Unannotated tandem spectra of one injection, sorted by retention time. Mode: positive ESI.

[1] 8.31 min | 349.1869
349.1838 <100>
149.1335 <15>
141.1382 <12>
179.1779 <11>
226.2188 <9>
305.2768 <9>
321.3105 <9>
322.3531 <8>
217.0668 <8>
346.0491 <7>
303.3015 <6>
278.0160 <6>

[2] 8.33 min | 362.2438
362.2421 <100>
226.9512 <20>
90.9798 <15>
158.9648 <14>
360.3626 <10>
304.2034 <7>
350.2267 <7>
280.0107 <7>
321.2857 <6>
91.9862 <6>
314.1696 <6>
105.0278 <6>
360.2397 <6>
227.9644 <5>
360.3248 <5>
309.6985 <5>
227.1328 <4>
346.2010 <4>
206.0105 <3>

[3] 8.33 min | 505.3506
505.3499 <100>
503.3387 <14>
307.1750 <8>
437.2243 <8>
464.3532 <8>
461.3175 <7>
460.3307 <7>
467.3084 <7>
365.1006 <7>
341.3009 <7>
484.4042 <7>
260.8611 <7>
307.1087 <6>
133.1036 <6>
459.3533 <6>
452.3973 <6>
320.8756 <5>
451.3312 <5>
483.3491 <5>
366.9205 <5>
371.1682 <5>
465.3701 <5>
181.0450 <5>
184.8837 <4>
463.3502 <4>
349.2739 <4>
419.1994 <4>
465.1684 <4>

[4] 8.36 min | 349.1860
349.1849 <100>
322.3211 <15>
207.1748 <13>
304.2556 <13>
251.2441 <12>
333.1693 <12>
253.8850 <12>
149.1336 <12>
144.9275 <10>
309.2750 <10>
321.3143 <9>
343.3188 <8>
347.1683 <8>
251.9954 <2>

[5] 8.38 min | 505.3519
505.3515 <100>
503.3264 <10>
481.3720 <8>
226.9558 <8>
116.0815 <7>
115.1143 <7>
249.1046 <7>
117.0915 <6>
367.0692 <6>
459.3874 <6>
496.3073 <6>
223.1313 <6>
270.9896 <6>
309.2293 <6>
366.8442 <6>
503.5471 <6>
487.3300 <6>
463.3158 <5>
503.3936 <5>
249.1505 <5>
464.3874 <5>
407.2448 <4>
463.3541 <4>
464.3574 <4>
466.3967 <4>
434.3202 <4>
439.1948 <4>
502.3286 <4>

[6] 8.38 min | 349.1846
349.1821 <100>
164.1439 <10>
268.2576 <8>
123.1218 <7>
238.2124 <7>
347.2868 <7>
227.2347 <6>
220.2097 <5>
227.2887 <3>
260.8932 <3>
332.3051 <2>

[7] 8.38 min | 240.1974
240.1960 <100>
118.0734 <26>
97.1003 <23>
121.1081 <21>
181.1573 <16>
126.9875 <16>
182.1579 <16>
184.0214 <15>
95.0811 <14>
158.9635 <13>

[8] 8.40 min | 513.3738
214.1533 <100>
513.3741 <68>
117.0897 <34>
453.3203 <32>
115.1094 <29>
511.3974 <28>
173.1540 <25>
243.1749 <23>
251.2028 <22>
340.3564 <22>
353.2498 <22>
122.0355 <21>
185.1408 <21>
311.1184 <21>
161.0226 <20>
429.2805 <20>
311.9333 <20>
425.3130 <20>
116.9946 <19>
184.7916 <19>
233.1710 <19>
348.2924 <19>
371.1219 <19>
510.3421 <19>
185.8862 <18>
216.1090 <18>
233.1953 <18>
249.2007 <18>

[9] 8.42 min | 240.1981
240.1957 <100>
83.0884 <15>
153.1609 <13>
173.0744 <11>
181.1655 <11>
152.1061 <11>

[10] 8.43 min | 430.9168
226.9506 <100>
158.9645 <60>
428.3086 <53>
294.9331 <34>
419.7823 <33>
90.9794 <32>
429.3114 <32>
377.3206 <31>
385.9868 <31>
91.0020 <28>
429.3658 <28>
428.3807 <24>
227.9614 <24>
362.9173 <24>
388.3248 <22>
141.0863 <21>
227.1478 <11>
150.1269 <11>
395.0322 <10>

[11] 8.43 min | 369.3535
369.3553 <100>
367.3019 <70>
259.2564 <67>
96.9258 <63>
133.1013 <58>
147.1132 <57>
287.1357 <57>
247.2406 <53>
161.1465 <51>
367.1303 <49>
128.9643 <47>
175.1490 <46>
149.1385 <44>
135.1111 <43>
233.2259 <43>
127.1110 <42>
215.1857 <42>
367.2371 <41>
330.2441 <36>
195.1708 <35>
285.2536 <29>
219.2009 <28>
352.3193 <19>

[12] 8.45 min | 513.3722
513.3745 <100>
214.1536 <58>
115.1130 <47>
191.1875 <32>
439.2321 <30>
173.1548 <29>
511.3612 <28>
308.1802 <27>
511.8157 <27>
470.3849 <26>
81.0305 <25>
469.4488 <25>
203.1439 <25>
123.0445 <23>
488.4024 <23>
379.3022 <22>
101.0961 <22>
511.5726 <22>
270.2724 <22>
226.9558 <21>
311.2202 <21>
297.2147 <21>
474.2387 <21>
511.4298 <20>
469.3625 <19>
480.3214 <19>
341.3080 <19>
510.4075 <19>

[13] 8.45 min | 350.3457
195.1818 <100>
310.2146 <93>
237.2120 <92>
348.2219 <89>
121.0985 <85>
247.7576 <85>
321.3069 <85>
226.2187 <84>
308.2535 <84>
309.2012 <80>
309.1732 <79>
348.2664 <74>
337.1805 <71>
248.1242 <69>
213.1961 <62>
335.1444 <59>
95.0811 <54>
311.1746 <54>
335.1918 <39>
347.7021 <39>
310.3291 <33>

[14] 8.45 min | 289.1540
289.1575 <100>
184.9025 <67>
267.0666 <47>
233.0906 <39>
247.8860 <27>

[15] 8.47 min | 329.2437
329.2454 <100>
289.1546 <67>
141.8315 <29>
267.2832 <23>
289.1044 <23>
128.9459 <22>
261.1852 <21>
282.2658 <21>
236.1216 <20>
233.0916 <20>
283.2799 <20>
290.1679 <18>
327.2519 <15>
262.9378 <12>
285.2899 <11>
97.0981 <8>
288.3097 <5>

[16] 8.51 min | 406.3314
406.3313 <100>
360.3212 <14>
203.0164 <7>
363.1826 <7>
263.0547 <6>
147.1183 <6>
364.3176 <6>
109.0967 <5>
131.0839 <5>
130.9700 <5>
362.3184 <5>
357.3014 <5>
404.3703 <5>
251.1777 <5>
360.4003 <5>
404.3041 <4>
341.1648 <4>
338.1133 <4>
361.3201 <3>
401.1312 <3>
337.1003 <3>
321.3106 <2>
361.8564 <2>
375.3438 <2>

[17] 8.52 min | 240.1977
240.1942 <100>
125.0973 <39>
90.9887 <23>
198.1935 <23>
163.1497 <22>
173.0822 <18>
201.1830 <15>

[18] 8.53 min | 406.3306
406.3273 <100>
360.3230 <11>
270.9893 <11>
361.3237 <10>
133.0965 <7>
278.0888 <7>
339.1786 <7>
172.1145 <7>
313.1540 <7>
200.9542 <6>
258.9133 <6>
134.9998 <5>
338.3251 <4>
336.9318 <3>
404.3098 <3>
361.6705 <2>
364.2487 <2>
402.1078 <2>
364.6667 <2>
361.3942 <2>
402.4391 <1>
345.6675 <1>

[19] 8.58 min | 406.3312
406.3294 <100>
360.3210 <29>
346.3228 <8>
270.9794 <7>
396.7185 <6>
134.8842 <6>
232.0902 <6>
361.3264 <5>
359.3088 <5>
293.1831 <5>
404.2778 <5>
404.2378 <4>
360.9328 <2>

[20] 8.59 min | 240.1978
240.1945 <100>
138.0905 <16>
198.0532 <14>
152.1083 <12>
181.1591 <11>
125.0949 <10>

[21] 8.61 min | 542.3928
214.1548 <100>
301.2150 <74>
231.1916 <62>
173.1522 <54>
115.1115 <51>
215.1592 <44>
511.8428 <43>
185.1272 <42>
243.1865 <41>
99.0792 <40>
243.1648 <40>
540.3458 <40>
117.0991 <38>
330.7504 <36>
524.4091 <34>
347.2755 <34>
447.3275 <34>
429.2788 <33>
369.2844 <32>
521.3737 <32>
503.3607 <31>
539.5891 <31>
116.1136 <31>
195.0984 <31>
369.2570 <29>
428.3063 <29>
485.3424 <29>
193.1463 <28>

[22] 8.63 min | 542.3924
243.1744 <100>
214.1564 <69>
115.1118 <67>
81.0331 <62>
173.1520 <56>
445.3099 <54>
185.1342 <53>
540.3919 <53>
510.8489 <49>
301.2223 <40>
272.1968 <37>
255.1552 <35>
388.2660 <34>
289.2389 <31>
233.1835 <31>
272.1673 <30>
117.0895 <30>
539.3078 <30>
303.1909 <29>
477.3911 <29>
539.8579 <29>
107.0444 <28>
231.2048 <27>
372.2408 <27>
370.3369 <26>
369.2576 <26>
427.3098 <26>
447.2996 <25>

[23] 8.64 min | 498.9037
226.9547 <100>
362.9286 <46>
430.9221 <45>
294.9365 <38>
255.2315 <32>
268.3002 <31>
218.1240 <30>
254.1484 <28>
217.0788 <28>
125.0974 <27>
293.0610 <27>
226.9820 <26>
90.9782 <25>
228.9572 <25>
497.2481 <25>
83.0468 <23>
381.3054 <23>
177.1830 <23>
497.3166 <23>
175.0332 <21>
243.0658 <21>
415.2686 <21>
430.6867 <21>
469.3441 <20>
483.4054 <20>
497.3615 <19>
158.9668 <19>
338.3405 <18>

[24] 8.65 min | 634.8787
226.9525 <100>
158.9644 <92>
632.4296 <50>
632.9309 <48>
362.9236 <45>
429.2890 <36>
633.2230 <30>
294.9303 <29>
632.9673 <28>
505.4116 <27>
140.9658 <26>
307.3148 <26>
111.1162 <25>
363.2247 <25>
493.3549 <24>
632.3318 <24>
163.1283 <23>
211.0891 <23>
634.8818 <23>
145.1025 <23>
167.0689 <22>
319.2629 <22>
382.9043 <22>
425.3957 <22>
620.4424 <22>
213.1528 <22>
323.0470 <22>
587.4224 <22>

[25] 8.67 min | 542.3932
185.1355 <100>
173.1540 <66>
330.2406 <60>
186.9462 <58>
200.9535 <53>
115.1144 <50>
243.1898 <50>
270.9766 <46>
214.1606 <43>
275.2523 <43>
289.2406 <43>
540.3597 <43>
406.3213 <42>
539.3958 <41>
203.0562 <39>
231.2006 <39>
372.2503 <39>
425.2724 <39>
510.9072 <39>
234.1813 <38>
150.1242 <36>
186.1388 <36>
217.1433 <36>
407.3294 <36>
540.5099 <34>
402.2682 <33>
179.0848 <32>
471.3312 <32>

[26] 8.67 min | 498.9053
226.9539 <100>
90.9760 <35>
227.9705 <30>
341.3047 <30>
362.9261 <26>
365.2681 <26>
175.1385 <25>
483.4106 <24>
158.9654 <23>
187.1512 <23>
430.9198 <23>
294.9480 <23>
129.9789 <22>
415.1955 <22>
121.0636 <20>
365.1387 <20>
497.1947 <20>
155.1352 <20>
227.9494 <19>
433.2511 <18>
484.4131 <18>
380.2411 <17>
430.3149 <17>
429.2504 <17>
429.2999 <17>
441.1743 <17>
228.1298 <16>
483.3231 <16>

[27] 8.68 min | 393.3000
393.2987 <100>
149.0246 <7>
167.0345 <7>
113.1358 <4>
279.1566 <4>
194.9564 <2>
334.1574 <2>
149.1479 <2>
364.9896 <2>
150.0306 <2>
187.0002 <2>
391.1920 <2>
294.1720 <2>
337.1034 <2>
375.9834 <2>
226.9516 <2>
226.9682 <2>
163.1152 <2>
285.6835 <2>
281.1728 <2>
223.2023 <2>
328.0879 <2>
151.0424 <1>
161.1310 <1>
168.0422 <1>
255.9371 <1>
388.7828 <1>
391.6921 <1>

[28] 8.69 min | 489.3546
233.1157 <100>
489.3521 <97>
235.1259 <46>
158.9718 <37>
486.3281 <28>
441.1482 <27>
210.1931 <26>
234.1230 <25>
150.9348 <25>
468.3364 <24>
419.3087 <23>
227.9610 <22>
216.9258 <22>
242.8573 <22>
284.9103 <21>
487.2546 <19>
447.3269 <18>
352.8955 <17>
150.1217 <17>
218.9207 <17>
282.9485 <17>
455.2923 <17>
487.3349 <17>
486.8286 <16>
406.3330 <15>
487.3757 <11>

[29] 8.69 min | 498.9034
226.9527 <100>
158.9596 <34>
228.9597 <28>
227.9627 <27>
496.3153 <27>
497.3528 <26>
294.9417 <25>
461.3039 <24>
456.4013 <22>
123.0421 <20>
158.9808 <20>
466.3272 <20>
90.9785 <19>
468.9999 <19>
230.9273 <18>
408.3816 <17>
431.9297 <17>
468.7155 <17>
125.0926 <17>
327.1837 <17>
429.3402 <17>
430.9148 <17>
437.3650 <16>
497.2735 <15>
362.9216 <15>
429.2953 <15>
455.3560 <15>
217.1281 <14>

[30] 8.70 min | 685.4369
685.4336 <100>
226.9535 <44>
682.4348 <33>
667.6980 <26>
630.4299 <21>
663.1033 <19>
651.0232 <18>
668.7218 <18>
287.2734 <18>
399.2116 <18>
614.4423 <18>
533.3929 <17>
617.4323 <17>
287.1250 <17>
598.4067 <16>
633.4568 <16>
259.0733 <16>
283.2614 <16>
548.3845 <16>
363.2275 <15>
681.4473 <14>
297.2341 <14>
404.1936 <14>
618.4348 <14>
683.4448 <14>
430.1034 <14>
217.1516 <13>
415.2879 <13>

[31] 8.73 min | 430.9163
226.9516 <100>
158.9652 <51>
325.0420 <22>
90.9759 <18>
428.7306 <17>
230.0121 <17>
295.0913 <17>
301.1114 <17>
362.9121 <17>
429.3345 <17>
227.9492 <15>
294.9413 <15>
400.0555 <14>
228.9539 <14>
393.3723 <14>
149.0922 <13>
275.2685 <13>
293.8788 <13>
393.3062 <12>
429.3943 <10>
411.3555 <7>
159.1717 <7>
160.0392 <5>
426.7918 <5>

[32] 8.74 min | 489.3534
489.3496 <100>
233.1173 <98>
352.9081 <80>
216.9233 <57>
172.1173 <54>
433.3707 <43>
219.9026 <41>
226.9552 <41>
487.3335 <39>
158.9666 <37>
235.1200 <36>
354.3204 <35>
449.3333 <32>
452.8162 <31>
420.9735 <30>
444.1299 <30>
429.3901 <30>
486.3286 <30>
151.1086 <28>
362.9348 <28>
487.3958 <28>
430.2979 <25>
93.0677 <25>
473.4502 <25>
487.8528 <24>
487.4924 <23>
159.9687 <23>
349.2700 <22>

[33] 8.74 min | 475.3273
475.3237 <100>
406.3301 <29>
361.3453 <23>
200.9487 <20>
414.2710 <17>
371.1602 <17>
343.2226 <16>
139.0112 <16>
174.9382 <15>
437.3613 <15>
473.3593 <15>
433.3470 <15>
191.1847 <15>
226.9489 <14>
269.9486 <14>
387.0076 <12>
457.2909 <12>
158.9634 <12>
404.9106 <9>
455.1017 <9>
338.9113 <9>
443.9580 <8>
455.8280 <5>
455.9810 <5>
295.8918 <4>

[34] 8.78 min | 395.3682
395.3655 <100>
393.2067 <41>
393.3034 <36>
145.0991 <24>
131.0815 <24>
95.0860 <24>
133.1023 <22>
159.1186 <19>
255.2100 <16>
288.2831 <15>
109.1081 <15>
227.1896 <13>
386.8353 <13>
85.1008 <13>
81.0689 <12>
91.0574 <12>
149.1310 <12>
287.2702 <12>
249.2635 <12>
175.1490 <12>
375.1854 <12>
123.1107 <11>
173.1370 <11>
243.2175 <11>
187.1582 <11>
105.0731 <10>
146.0989 <10>
151.1478 <10>

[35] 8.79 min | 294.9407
90.9774 <100>
226.9514 <90>
158.9650 <69>
227.9582 <45>
96.9179 <34>
161.1438 <32>
293.1355 <31>
195.1095 <28>
248.2433 <20>
165.1244 <18>

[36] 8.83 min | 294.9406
226.9513 <100>
90.9751 <78>
158.9637 <44>
167.1023 <35>
191.1960 <35>
176.9765 <29>
90.9926 <27>
158.8658 <26>
293.1632 <25>
153.1659 <23>
184.8893 <22>
227.9495 <22>
293.1973 <22>
160.0470 <16>
227.1539 <9>
183.8003 <3>

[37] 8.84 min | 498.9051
158.9633 <100>
226.9544 <92>
294.9400 <49>
362.9268 <39>
363.9381 <37>
227.9517 <33>
443.4010 <32>
129.9834 <30>
377.2280 <29>
195.1014 <28>
260.8677 <28>
443.3130 <26>
90.9793 <25>
159.9236 <25>
308.1631 <25>
430.9229 <24>
497.3626 <22>
228.9482 <21>
482.2387 <20>
325.3045 <18>
392.2053 <18>
398.2628 <18>
320.8473 <17>
281.8990 <14>
227.0430 <13>
261.1056 <13>
496.3964 <12>
433.8521 <11>

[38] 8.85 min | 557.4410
557.4387 <100>
555.4431 <2>
251.1244 <2>
524.8247 <2>
353.0970 <2>
553.8758 <2>
555.2537 <2>
423.3172 <2>
554.5692 <2>
481.2647 <2>
226.9592 <2>
174.0656 <2>
380.8781 <2>
409.7553 <2>
457.7556 <2>
197.9753 <2>
308.9113 <2>
162.9454 <2>
216.9204 <2>
227.9553 <2>
493.3549 <2>
174.1391 <2>
514.3004 <2>
202.0423 <2>
301.1360 <2>
312.2995 <2>
491.4339 <2>
512.6859 <2>

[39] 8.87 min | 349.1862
349.1835 <100>
321.3248 <6>
315.3063 <6>
322.3280 <5>
135.0786 <5>
304.2623 <5>
240.0527 <5>
282.2864 <4>
308.9493 <4>
209.1473 <4>
207.1775 <4>
347.1495 <3>
327.0725 <1>
327.0473 <1>

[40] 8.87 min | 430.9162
226.9525 <100>
158.9640 <57>
294.9366 <47>
90.9757 <30>
227.9528 <23>
429.3645 <23>
159.9637 <22>
222.9054 <22>
90.9924 <19>
429.3041 <19>
393.3052 <18>
264.9786 <16>
428.3269 <16>
362.9224 <15>
354.2568 <14>
413.3723 <13>
348.2925 <12>
273.1495 <11>
159.1241 <5>

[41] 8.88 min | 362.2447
362.2415 <100>
226.9533 <29>
90.9785 <9>
360.3196 <8>
227.9492 <5>
158.9622 <4>
167.0275 <4>
235.7552 <4>
359.9922 <4>
344.2226 <4>
301.1667 <3>
243.1151 <3>
236.1190 <3>
293.1867 <3>
359.6638 <3>
293.1288 <3>
105.0440 <2>
304.2657 <2>
359.7544 <2>
236.7770 <1>
91.0380 <1>

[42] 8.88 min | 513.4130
513.4128 <100>
142.9389 <5>
511.2829 <4>
362.9284 <3>
379.9226 <3>
387.2309 <3>
226.9497 <3>
319.7926 <3>
197.1190 <3>
257.1296 <3>
209.1214 <3>
295.2794 <3>
233.1103 <3>
287.0310 <3>
470.3721 <3>
243.1555 <2>
259.1484 <2>
353.0367 <2>
373.2298 <2>
511.4242 <2>
227.1417 <2>
413.3844 <2>
470.5249 <2>
392.4571 <2>
510.5964 <2>
511.3297 <2>
445.2968 <2>
510.8504 <2>

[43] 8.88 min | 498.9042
226.9525 <100>
362.9242 <33>
158.9651 <20>
294.9333 <20>
430.9009 <14>
227.9552 <14>
496.8260 <12>
496.3056 <12>
90.9792 <12>
388.8422 <11>
496.5776 <11>
430.9422 <11>
176.9709 <10>
242.9290 <10>
408.3620 <10>
437.2740 <10>
441.3494 <10>
364.2301 <10>
464.2586 <10>
496.4047 <10>
159.9715 <9>
432.9110 <9>
195.0929 <9>
360.3328 <8>
407.4817 <7>
497.3594 <7>
454.3124 <7>
497.2164 <7>

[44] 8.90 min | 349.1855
349.1828 <100>
164.1487 <5>
304.2722 <5>
109.1027 <5>
182.1871 <4>
215.0655 <4>
141.1261 <3>
347.2936 <3>

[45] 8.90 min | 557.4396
557.4385 <100>
226.9487 <19>
216.9240 <13>
117.0884 <12>
512.3690 <11>
490.3653 <11>
483.3875 <10>
501.3513 <10>
362.9276 <10>
457.3073 <9>
554.8675 <9>
517.3137 <9>
172.0883 <9>
319.1304 <9>
350.2595 <8>
411.3636 <8>
502.8765 <8>
173.1525 <8>
298.1105 <8>
265.9672 <8>
294.9370 <8>
222.1094 <7>
228.9536 <7>
491.6707 <7>
286.9025 <7>
489.3610 <7>
555.3970 <7>
526.0138 <7>

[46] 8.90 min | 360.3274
360.3235 <100>
226.9517 <80>
158.9608 <80>
358.3736 <71>
107.9686 <57>
109.1048 <41>
90.9772 <39>
150.1290 <34>
121.1005 <32>
231.0634 <29>
284.1851 <29>
225.1451 <27>
319.3047 <27>
299.2730 <22>
356.8644 <21>
357.2931 <19>
115.8820 <10>
357.0186 <10>
357.0825 <8>

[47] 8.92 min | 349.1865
349.1826 <100>
95.0828 <7>
123.1171 <7>
347.1636 <6>
287.8875 <6>
109.1047 <6>
196.1781 <6>
333.3100 <5>
306.8883 <5>
254.2555 <5>
304.2609 <5>
307.2620 <5>
321.3084 <5>
280.2732 <4>
111.0781 <4>
249.1625 <4>

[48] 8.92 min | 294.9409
226.9508 <100>
158.9628 <40>
90.9747 <38>
227.0362 <27>
216.0033 <18>
256.2555 <18>
163.0820 <15>
176.9812 <15>
232.9731 <15>
201.1571 <13>
293.0771 <13>
161.0450 <12>
234.1106 <3>

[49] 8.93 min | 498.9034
226.9523 <100>
158.9613 <32>
90.9720 <23>
430.9073 <23>
362.9316 <22>
362.8595 <17>
497.2909 <16>
497.3868 <16>
92.9793 <15>
292.9204 <14>
195.0980 <14>
496.2972 <14>
496.3549 <13>
476.3074 <12>
160.9415 <12>
230.9211 <12>
397.2930 <12>
90.9942 <11>
360.3201 <11>
363.9293 <10>
329.2350 <10>
442.3316 <9>
159.9659 <9>
294.9381 <9>
497.3486 <8>
363.0870 <6>
363.3373 <5>
366.1766 <4>

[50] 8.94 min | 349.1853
349.1846 <100>
125.1015 <7>
347.1824 <6>
321.3129 <6>
196.1727 <5>
95.0868 <5>
318.7858 <5>
154.1202 <5>
133.9589 <5>
165.1473 <4>
347.2862 <4>
198.1848 <4>
319.6819 <4>
291.1962 <3>
320.2942 <2>
107.0833 <1>
95.9777 <1>
101.0960 <1>

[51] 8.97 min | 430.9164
429.3744 <100>
226.9519 <51>
158.9644 <43>
90.9780 <26>
411.3694 <12>
362.9271 <11>
175.1116 <10>
160.9723 <9>
95.0909 <8>
83.0830 <8>
135.1158 <8>
369.3112 <8>
331.2904 <8>
163.1496 <7>
131.0863 <7>
271.2031 <7>
394.3637 <7>
253.2165 <7>
133.0968 <7>
227.9586 <7>
173.1373 <7>
80.9652 <7>
165.1605 <7>
235.2394 <7>
275.1831 <7>
429.3207 <7>
157.1022 <6>
239.1812 <6>

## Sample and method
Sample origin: Homo sapiens
Instrument: maXis
Sample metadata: method: maXis Impact, ESI positive; time: 4 months after first collection (Time2); extract: ethanol-water (1:1); material: phone surface swab
Dataset: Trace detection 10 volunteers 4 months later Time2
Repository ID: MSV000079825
